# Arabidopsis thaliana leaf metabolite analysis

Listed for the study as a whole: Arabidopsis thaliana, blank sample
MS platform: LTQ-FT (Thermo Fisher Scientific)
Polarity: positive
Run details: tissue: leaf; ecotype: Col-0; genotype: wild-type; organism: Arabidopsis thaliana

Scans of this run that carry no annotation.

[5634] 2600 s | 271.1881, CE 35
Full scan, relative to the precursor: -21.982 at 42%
166.040; I=0.39
167.173; I=0.13
167.938; I=0.09
169.172; I=0.47
179.026; I=0.23
204.145; I=0.39
205.219; I=0.20
227.003; I=0.13
230.183; I=0.08
230.879; I=0.21
235.115; I=0.35
238.105; I=0.33
241.185; I=0.42
241.941; I=0.94
243.021; I=0.28
243.808; I=1.00

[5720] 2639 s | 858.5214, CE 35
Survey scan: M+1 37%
505.269; I=0.04
533.436; I=0.06
593.350; I=0.24
611.279; I=0.83
625.174; I=0.07
629.212; I=0.99
643.353; I=1.00
660.708; I=0.15
661.409; I=0.93
755.347; I=0.09
773.021; I=0.34
787.321; I=0.07
790.613; I=0.04
791.292; I=0.09
805.004; I=0.22
805.641; I=0.07
822.783; I=0.06
823.485; I=0.06
826.483; I=0.04
827.626; I=0.05
833.442; I=0.05
835.090; I=0.04
837.595; I=0.08
838.414; I=0.16
839.218; I=0.08
840.326; I=0.16
840.964; I=0.08
841.656; I=0.04

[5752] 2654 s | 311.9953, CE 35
175.015; I=0.04
177.004; I=0.11
179.089; I=0.04
180.093; I=0.03
201.924; I=0.07
203.007; I=0.04
204.006; I=0.36
205.072; I=0.08
206.020; I=0.13
208.035; I=0.06
209.121; I=0.11
210.131; I=0.11
211.159; I=0.11
212.199; I=0.03
244.071; I=0.19
245.082; I=0.18
246.044; I=1.00
247.042; I=0.50
248.027; I=0.43
249.068; I=0.07
267.891; I=0.24
268.906; I=0.23
269.941; I=0.62
270.990; I=0.05
282.000; I=0.53
283.022; I=0.36
283.997; I=0.99
285.103; I=0.11

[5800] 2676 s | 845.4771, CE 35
363.235; I=0.05
497.258; I=0.06
505.250; I=1.00
506.286; I=0.22
553.501; I=0.04
581.285; I=0.48
582.284; I=0.12
683.366; I=0.03
761.325; I=0.10
762.537; I=0.03
813.320; I=0.03

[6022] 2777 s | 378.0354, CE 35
307.968; I=0.07
309.165; I=0.20
310.016; I=1.00
311.069; I=0.13

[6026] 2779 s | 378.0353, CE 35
308.034; I=0.10
309.170; I=0.21
310.020; I=1.00
311.007; I=0.12

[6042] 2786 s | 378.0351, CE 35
307.985; I=0.08
309.194; I=0.23
309.999; I=1.00
311.068; I=0.13

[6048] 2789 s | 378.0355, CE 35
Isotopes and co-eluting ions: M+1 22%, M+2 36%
307.946; I=0.07
309.208; I=0.29
310.003; I=1.00
311.079; I=0.14

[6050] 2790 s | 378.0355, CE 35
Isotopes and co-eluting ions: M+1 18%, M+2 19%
308.036; I=0.09
309.187; I=0.21
309.990; I=1.00
310.976; I=0.12

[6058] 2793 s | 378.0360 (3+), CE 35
307.978; I=0.08
309.208; I=0.22
309.994; I=1.00
311.086; I=0.13

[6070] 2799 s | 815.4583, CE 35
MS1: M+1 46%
333.256; I=0.03
425.247; I=0.04
505.307; I=1.00
506.363; I=0.23
523.222; I=0.37
524.316; I=0.08
533.285; I=0.23
534.336; I=0.05
551.218; I=0.47
552.330; I=0.09
653.452; I=0.03
703.278; I=0.02
717.261; I=0.03
745.424; I=0.04

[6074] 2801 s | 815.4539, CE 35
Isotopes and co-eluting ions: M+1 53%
505.260; I=1.00
506.240; I=0.20
523.243; I=0.16
524.327; I=0.03
533.274; I=0.09
534.311; I=0.02
549.274; I=0.03
551.254; I=0.39
552.315; I=0.10
653.267; I=0.03
745.331; I=0.03

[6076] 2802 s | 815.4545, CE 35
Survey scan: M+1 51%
505.275; I=1.00
506.266; I=0.22
523.293; I=0.12
524.316; I=0.03
533.279; I=0.06
551.209; I=0.44
552.292; I=0.10
653.359; I=0.04
745.311; I=0.04

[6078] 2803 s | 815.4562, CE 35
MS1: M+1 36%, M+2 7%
333.185; I=0.03
505.238; I=1.00
506.225; I=0.21
523.272; I=0.08
524.358; I=0.02
533.204; I=0.07
551.279; I=0.46
552.347; I=0.10
653.359; I=0.03
745.415; I=0.03

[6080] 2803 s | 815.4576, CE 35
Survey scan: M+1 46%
333.188; I=0.02
505.219; I=1.00
506.327; I=0.22
523.234; I=0.10
533.193; I=0.06
551.312; I=0.40
552.378; I=0.13
653.437; I=0.03
745.352; I=0.03
746.474; I=0.02

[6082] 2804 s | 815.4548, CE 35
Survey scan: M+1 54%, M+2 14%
333.358; I=0.02
425.303; I=0.02
505.221; I=1.00
506.228; I=0.22
523.274; I=0.10
533.336; I=0.04
551.245; I=0.45
552.332; I=0.11
653.291; I=0.03
745.378; I=0.04
746.306; I=0.02

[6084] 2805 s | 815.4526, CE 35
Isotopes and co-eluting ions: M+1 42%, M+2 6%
333.261; I=0.02
425.229; I=0.03
505.151; I=1.00
506.236; I=0.22
523.270; I=0.12
524.349; I=0.04
533.247; I=0.08
534.247; I=0.02
551.276; I=0.44
552.335; I=0.11
653.416; I=0.04
745.437; I=0.03

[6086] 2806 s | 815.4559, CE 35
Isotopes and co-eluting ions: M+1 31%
425.291; I=0.03
505.269; I=1.00
506.274; I=0.21
523.221; I=0.15
524.257; I=0.04
533.255; I=0.11
534.333; I=0.02
551.269; I=0.47
552.324; I=0.11
653.457; I=0.04
745.365; I=0.04

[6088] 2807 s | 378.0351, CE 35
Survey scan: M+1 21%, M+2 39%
308.043; I=0.07
309.178; I=0.21
309.999; I=1.00
311.042; I=0.11

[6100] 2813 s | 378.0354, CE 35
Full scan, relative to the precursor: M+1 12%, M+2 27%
307.930; I=0.07
309.207; I=0.30
309.991; I=1.00
311.066; I=0.13

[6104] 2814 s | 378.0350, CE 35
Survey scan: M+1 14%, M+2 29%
307.954; I=0.08
309.179; I=0.22
309.995; I=1.00
311.089; I=0.11

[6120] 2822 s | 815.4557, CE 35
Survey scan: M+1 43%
305.304; I=0.02
361.222; I=0.02
397.218; I=0.02
453.247; I=0.03
523.272; I=1.00
524.316; I=0.23
533.232; I=0.59
534.362; I=0.15
653.385; I=0.03
687.265; I=0.02
745.402; I=0.05
746.515; I=0.03

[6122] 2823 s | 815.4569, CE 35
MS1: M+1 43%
453.148; I=0.03
523.247; I=1.00
524.367; I=0.21
533.261; I=0.52
534.337; I=0.15
653.467; I=0.03
745.382; I=0.05

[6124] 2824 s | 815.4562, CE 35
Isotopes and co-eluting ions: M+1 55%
453.219; I=0.03
523.205; I=1.00
524.320; I=0.23
533.233; I=0.58
534.233; I=0.13
653.263; I=0.02
745.337; I=0.05
746.456; I=0.02

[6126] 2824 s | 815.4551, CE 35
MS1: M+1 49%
397.259; I=0.02
453.244; I=0.03
523.273; I=1.00
524.252; I=0.21
533.271; I=0.59
534.380; I=0.14
653.456; I=0.03
745.326; I=0.04

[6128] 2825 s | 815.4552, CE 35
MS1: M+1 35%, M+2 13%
453.139; I=0.03
505.273; I=0.02
523.275; I=1.00
524.259; I=0.23
533.242; I=0.52
534.335; I=0.16
653.380; I=0.04
745.458; I=0.04
746.469; I=0.02

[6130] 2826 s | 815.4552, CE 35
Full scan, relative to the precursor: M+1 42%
305.249; I=0.02
397.123; I=0.03
453.254; I=0.04
505.320; I=0.02
523.211; I=1.00
524.281; I=0.24
533.275; I=0.66
534.326; I=0.17
653.288; I=0.02
745.268; I=0.06

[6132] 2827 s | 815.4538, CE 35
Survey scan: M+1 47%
397.267; I=0.03
453.179; I=0.03
505.315; I=0.03
523.200; I=1.00
524.212; I=0.21
533.268; I=0.56
534.359; I=0.15
653.347; I=0.03
745.330; I=0.05

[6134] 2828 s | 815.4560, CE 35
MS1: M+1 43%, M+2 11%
453.238; I=0.03
505.336; I=0.08
523.244; I=1.00
524.219; I=0.21
533.209; I=0.53
534.297; I=0.13
551.316; I=0.02
653.433; I=0.02
745.437; I=0.05

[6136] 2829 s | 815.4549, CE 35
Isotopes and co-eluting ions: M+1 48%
397.229; I=0.02
453.190; I=0.03
505.315; I=0.14
506.377; I=0.03
523.255; I=1.00
524.268; I=0.23
533.286; I=0.58
534.350; I=0.14
551.301; I=0.04
653.433; I=0.04
687.419; I=0.02
745.421; I=0.05
